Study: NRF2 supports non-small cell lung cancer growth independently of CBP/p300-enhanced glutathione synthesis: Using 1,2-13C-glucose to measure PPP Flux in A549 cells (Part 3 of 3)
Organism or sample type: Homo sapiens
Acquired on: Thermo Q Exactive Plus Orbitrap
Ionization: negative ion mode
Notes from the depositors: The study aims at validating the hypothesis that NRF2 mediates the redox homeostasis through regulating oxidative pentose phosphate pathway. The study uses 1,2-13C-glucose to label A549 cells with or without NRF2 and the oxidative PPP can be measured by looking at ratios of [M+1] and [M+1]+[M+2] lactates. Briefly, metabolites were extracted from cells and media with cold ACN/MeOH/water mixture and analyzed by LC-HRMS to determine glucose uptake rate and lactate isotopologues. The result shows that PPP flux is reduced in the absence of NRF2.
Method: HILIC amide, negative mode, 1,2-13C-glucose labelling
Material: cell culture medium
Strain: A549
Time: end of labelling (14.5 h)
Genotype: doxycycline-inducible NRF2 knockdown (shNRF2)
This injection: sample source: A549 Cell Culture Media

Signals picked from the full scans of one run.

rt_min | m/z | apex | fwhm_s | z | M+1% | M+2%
1.06 | 248.850 | 3.1e5 | 2 | - | - | -
1.06 | 210.931 | 2.2e5 | 6 | - | - | -
1.06 | 195.905 | 2.2e5 | 7 | - | - | -
1.06 | 385.173 | 2.1e5 | 3 | - | - | -
1.06 | 209.968 | 1.7e5 | 3 | - | - | -
1.06 | 180.033 | 1.1e5 | 2 | - | - | -
1.06 | 171.138 | 4.8e5 | 30 | - | - | -
1.06 | 383.176 | 2.0e5 | 3 | - | - | -
1.06 | 441.301 | 9.5e4 | 3 | - | - | -
1.07 | 347.199 | 2.5e5 | 3 | 1 | 28 | 35
1.07 | 446.172 | 2.0e5 | 3 | - | - | -
1.07 | 232.925 | 1.9e5 | 7 | - | - | -
1.07 | 171.065 | 1.8e5 | 21 | - | - | -
1.07 | 146.024 | 9.3e4 | 7 | - | - | -
1.07 | 255.087 | 7.8e4 | 5 | - | - | -
1.07 | 241.181 | 1.9e5 | 4 | - | - | -
1.07 | 157.005 | 1.1e5 | 6 | - | - | -
1.08 | 271.228 | 4.9e5 | 3 | 1 | 20 | -
1.08 | 180.102 | 1.8e5 | 3 | - | - | -
1.08 | 272.883 | 1.8e5 | 5 | - | - | -
1.08 | 227.165 | 1.6e5 | 5 | - | - | -
1.08 | 209.934 | 7.6e4 | 5 | - | - | -
1.08 | 463.292 | 6.9e4 | 4 | - | - | -
1.08 | 119.946 | 1.8e5 | 8 | - | - | -
1.08 | 286.912 | 8.2e4 | 5 | - | - | -
1.08 | 127.039 | 8.1e4 | 8 | - | - | -
1.08 | 192.911 | 7.5e4 | 6 | - | - | -
1.09 | 313.931 | 1.8e5 | 6 | - | - | -
1.09 | 248.952 | 1.7e5 | 82 | - | - | -
1.09 | 267.160 | 1.6e5 | 3 | - | - | -
1.09 | 229.144 | 8.5e4 | 3 | - | - | -
1.09 | 249.002 | 7.7e4 | 2 | - | - | -
1.09 | 164.034 | 1.0e5 | 5 | - | - | -
1.09 | 118.917 | 7.9e4 | 3 | - | - | -
1.09 | 110.975 | 1.6e5 | 3 | - | - | -
1.09 | 171.873 | 1.1e5 | 20 | - | - | -
1.09 | 248.932 | 7.8e4 | 7 | - | - | -
1.09 | 283.191 | 7.5e4 | 5 | - | - | -
1.09 | 349.203 | 7.0e4 | 2 | - | - | -
1.10 | 182.045 | 1.8e5 | 2 | - | - | -
1.10 | 171.831 | 1.5e5 | 2 | - | - | -
1.10 | 415.234 | 1.4e5 | 3 | - | - | -
1.10 | 61.019 | 1.5e5 | 4 | - | - | -
1.11 | 134.894 | 1.1e6 | 1 | - | - | -
1.11 | 248.846 | 5.6e5 | 6 | - | - | -
1.11 | 221.082 | 9.4e4 | 4 | - | - | -
1.11 | 100.003 | 7.3e4 | 6 | - | - | -
1.11 | 169.873 | 7.1e4 | 8 | - | - | -
1.11 | 245.895 | 3.1e5 | 3 | - | - | -
1.11 | 196.852 | 2.7e5 | 4 | - | - | -
1.11 | 606.851 | 8.5e4 | 7 | - | - | -
1.11 | 213.883 | 8.3e4 | 3 | - | - | -
1.11 | 62.984 | 8.2e4 | 7 | - | - | -
1.11 | 442.245 | 7.3e4 | 2 | - | - | -
1.11 | 478.230 | 7.2e4 | 2 | - | - | -
1.12 | 221.874 | 4.8e5 | 3 | - | - | -
1.12 | 115.919 | 1.8e5 | 3 | - | - | -
1.12 | 162.939 | 1.5e5 | 6 | - | - | -
1.12 | 346.872 | 1.3e5 | 17 | - | - | -
1.12 | 302.985 | 1.2e5 | 6 | - | - | -
1.12 | 229.919 | 7.8e4 | 3 | - | - | -
1.12 | 417.873 | 7.4e4 | 2 | - | - | -
1.12 | 223.872 | 3.6e5 | 3 | - | - | -
1.12 | 248.894 | 1.3e5 | 3 | - | - | -
1.12 | 159.886 | 8.5e4 | 2 | - | - | -
1.12 | 517.977 | 7.3e4 | 3 | - | - | -
1.12 | 205.961 | 7.1e4 | 3 | - | - | -
1.13 | 243.899 | 7.4e5 | 3 | - | - | -
1.13 | 259.166 | 5.0e5 | 3 | 1 | 17 | -
1.13 | 136.891 | 4.0e5 | 6 | - | - | -
1.13 | 129.990 | 3.0e5 | 5 | - | - | -
1.13 | 162.913 | 2.1e5 | 3 | - | - | -
1.13 | 213.149 | 1.8e5 | 6 | - | - | -
1.13 | 231.943 | 1.6e5 | 3 | - | - | -
1.13 | 200.129 | 1.4e5 | 2 | - | - | -
1.13 | 287.197 | 1.3e5 | 2 | - | - | -
1.13 | 169.086 | 1.2e5 | 7 | - | - | -
1.13 | 143.990 | 1.2e5 | 6 | - | - | -
1.13 | 159.918 | 1.0e5 | 3 | - | - | -
1.13 | 120.019 | 9.2e4 | 9 | - | - | -
1.13 | 313.239 | 8.9e4 | 9 | - | - | -
1.13 | 147.962 | 8.2e4 | 8 | - | - | -
1.13 | 150.055 | 7.3e4 | 3 | - | - | -
1.13 | 134.894 | 1.3e6 | 4 | - | - | -
1.13 | 353.049 | 8.4e5 | 3 | 1 | 24 | 5
1.13 | 248.963 | 7.3e5 | 32 | - | - | -
1.13 | 560.876 | 2.6e5 | 7 | - | - | -
1.13 | 240.902 | 2.4e5 | 3 | - | - | -
1.13 | 245.150 | 1.4e5 | 2 | - | - | -
1.13 | 155.107 | 1.3e5 | 6 | - | - | -
1.13 | 604.851 | 1.2e5 | 5 | - | - | -
1.13 | 197.852 | 9.2e4 | 3 | - | - | -
1.13 | 148.906 | 7.1e4 | 12 | - | - | -
1.13 | 315.254 | 7.0e5 | 2 | 1 | 23 | -
1.13 | 199.144 | 1.6e5 | 3 | - | - | -
1.13 | 562.874 | 1.5e5 | 3 | - | - | -
1.13 | 464.084 | 1.3e5 | 2 | - | - | -
1.13 | 248.998 | 1.1e5 | 6 | - | - | -
1.13 | 348.870 | 1.1e5 | 9 | - | - | -
1.13 | 219.977 | 1.0e5 | 3 | - | - | -
